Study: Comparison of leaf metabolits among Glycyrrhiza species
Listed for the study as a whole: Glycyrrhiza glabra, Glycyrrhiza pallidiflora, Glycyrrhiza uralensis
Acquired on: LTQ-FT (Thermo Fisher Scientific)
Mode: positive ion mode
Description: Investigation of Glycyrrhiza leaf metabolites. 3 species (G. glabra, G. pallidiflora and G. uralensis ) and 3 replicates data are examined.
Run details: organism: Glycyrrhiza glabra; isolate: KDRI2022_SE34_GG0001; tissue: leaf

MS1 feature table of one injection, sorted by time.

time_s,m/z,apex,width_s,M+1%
2574,435.178,2.6e5,9,22
2577,258.085,2.4e5,5,5
2582,342.142,4.4e5,7,8
2582,351.159,3.1e5,5,-
2582,341.135,2.4e5,9,23
2583,442.259,1.9e6,13,33
2583,341.138,1.7e6,7,19
2583,813.438,9.0e5,7,59
2583,407.222,8.2e5,10,27
2583,849.459,6.7e5,7,50
2583,447.215,6.5e5,25,41
2583,765.364,4.4e5,7,40
2583,341.130,3.7e5,9,24
2583,442.246,3.6e5,13,28
2583,757.375,3.0e5,5,35
2583,813.393,2.6e5,7,49
2583,866.486,2.4e5,10,74
2583,813.422,1.8e5,9,57
2583,871.441,1.8e5,7,49
2583,849.410,1.6e5,7,52
2583,309.149,1.6e5,9,23
2587,351.160,2.8e5,8,-
2587,679.291,2.4e5,9,49
2588,853.454,1.9e5,8,68
2588,416.207,1.4e5,8,20
2590,255.065,3.7e5,11,12
2590,421.162,2.7e5,9,-
2591,271.060,2.3e5,8,10
2594,355.118,3.3e5,11,18
2594,376.038,1.4e5,45,-
2595,285.076,1.4e6,7,19
2595,285.070,4.1e5,12,14
2595,285.074,2.2e5,12,26
2595,430.259,1.8e5,5,23
2598,285.077,8.9e5,5,29
2598,413.233,2.1e5,9,28
2603,285.077,5.5e5,6,-
2606,371.149,5.1e5,10,25
2607,257.081,1.5e5,24,16
2609,343.154,6.2e5,7,3
2611,343.154,4.1e5,9,4
2614,779.420,1.4e5,16,34
2615,425.233,3.2e5,9,35
2617,341.138,1.0e6,12,2
2617,342.142,3.0e5,12,-
2617,341.130,2.9e5,12,23
2617,365.211,2.7e5,10,23
2619,341.135,1.9e5,12,26
2619,395.222,1.7e5,10,18
2622,315.086,6.9e5,13,20
2622,315.080,1.6e5,11,18
2626,488.265,1.4e5,9,19
2627,416.207,3.7e5,7,22
2627,421.162,1.9e5,8,32
2627,429.298,1.7e5,6,29
2631,315.087,1.7e5,5,-
2631,689.351,1.6e5,8,48
2637,383.222,1.3e6,11,27
2637,393.206,6.6e5,9,26
2637,327.159,4.4e5,11,23
2637,371.186,3.2e5,13,24
2637,383.212,2.4e5,11,25
2643,423.180,2.7e5,8,20
2645,371.149,8.4e5,8,22
2645,371.140,1.7e5,10,24
2646,425.196,5.0e5,10,30
2654,383.222,6.9e5,9,27
2659,341.139,3.0e5,9,24
2662,339.123,8.0e5,12,32
2662,339.115,2.0e5,15,27
2666,283.060,1.6e5,11,19
2666,388.212,1.5e5,4,-
2668,339.124,4.9e5,5,8
2670,388.212,2.8e5,9,19
2676,423.180,4.9e5,7,19
2681,425.233,4.4e5,18,34
2681,866.486,1.9e5,10,63
2683,442.259,4.9e5,18,34
2683,339.123,2.4e5,10,-
2684,339.123,2.8e5,12,33
2696,484.270,2.7e5,9,38
2698,532.348,6.6e5,13,39
2698,369.133,4.4e5,26,25
2698,489.225,3.2e5,16,32
2698,667.291,2.0e5,42,45
2698,1051.620,1.9e5,11,72
2700,537.304,4.9e5,14,40
2700,341.139,4.1e5,12,-
2703,367.227,6.5e5,13,23
2703,367.218,1.5e5,13,21
2713,484.270,6.8e5,12,29
2713,1123.680,1.8e5,36,64
2719,609.281,1.7e5,37,-
2722,425.196,9.3e5,8,33
2722,425.184,2.0e5,8,29
2725,397.238,2.0e6,12,24
2725,341.175,5.2e5,12,30
2725,397.227,4.5e5,12,24
2727,342.178,1.8e5,12,9
2727,273.112,1.7e5,11,14
2729,465.300,4.5e5,11,34
2731,383.222,7.4e5,12,26
2731,315.159,3.2e5,12,17
2731,451.285,2.0e5,9,35
2738,442.259,5.0e5,10,33
2738,673.447,2.2e5,8,61
2738,447.215,1.9e5,8,36
2760,435.178,5.0e5,9,22
2760,430.223,2.4e5,10,33
2760,489.225,1.8e5,12,30
2763,397.238,2.8e5,10,23
2773,484.270,6.4e5,7,30
2778,505.199,1.7e5,14,29
2779,489.225,5.3e5,14,32
2780,327.159,3.8e5,11,23
2782,271.097,1.9e5,10,21
2783,775.425,3.2e5,10,33
2783,435.178,1.5e5,8,22
2785,410.204,1.4e5,4,-
2787,759.431,6.2e5,11,59
2789,409.201,9.0e5,9,4
2789,409.190,1.6e5,10,33
2802,426.264,1.8e5,10,27
2804,845.503,1.4e5,9,57
2805,325.143,1.7e6,7,31
2807,325.144,2.9e6,12,2
2807,325.136,6.6e5,12,21
2807,877.494,2.9e5,10,45
2807,609.281,2.3e5,15,37
2807,269.081,1.5e5,12,13
2813,461.230,1.0e6,16,33
2813,439.248,3.4e5,9,20
2813,461.216,1.7e5,16,32
2813,461.225,1.5e5,17,38
2814,899.453,2.1e5,16,51
2815,861.499,3.4e5,14,46
2815,899.419,1.7e5,18,59
2819,325.144,8.0e5,14,-
2819,439.212,7.0e5,11,23
2819,899.473,6.7e5,18,61
2821,456.275,1.2e6,16,25
2821,894.517,4.3e5,12,57
2821,456.261,2.3e5,17,28
2821,477.204,1.5e5,22,-
2830,845.504,2.2e5,18,62
2871,621.271,6.6e5,42,41
2874,1241.536,2.1e5,27,84
2893,451.285,1.7e5,11,33
2899,503.241,8.8e5,9,33
2899,498.285,5.0e5,9,29
2899,519.215,2.2e5,10,27
2899,983.493,1.4e5,9,71
2929,503.241,4.4e5,22,32
2929,498.286,2.9e5,11,30
2929,519.215,1.5e5,12,28
2935,829.509,1.6e5,13,45
2947,413.303,3.3e5,18,24
2947,803.618,1.6e5,12,50
2947,742.475,1.6e5,22,42
2964,1123.680,2.3e5,104,70
3006,308.001,1.9e5,11,-
3006,309.998,1.6e5,11,-
3079,610.285,3.0e5,138,-
3079,609.257,1.5e5,174,42
3090,609.281,1.3e6,104,-
3090,810.418,5.3e5,41,81
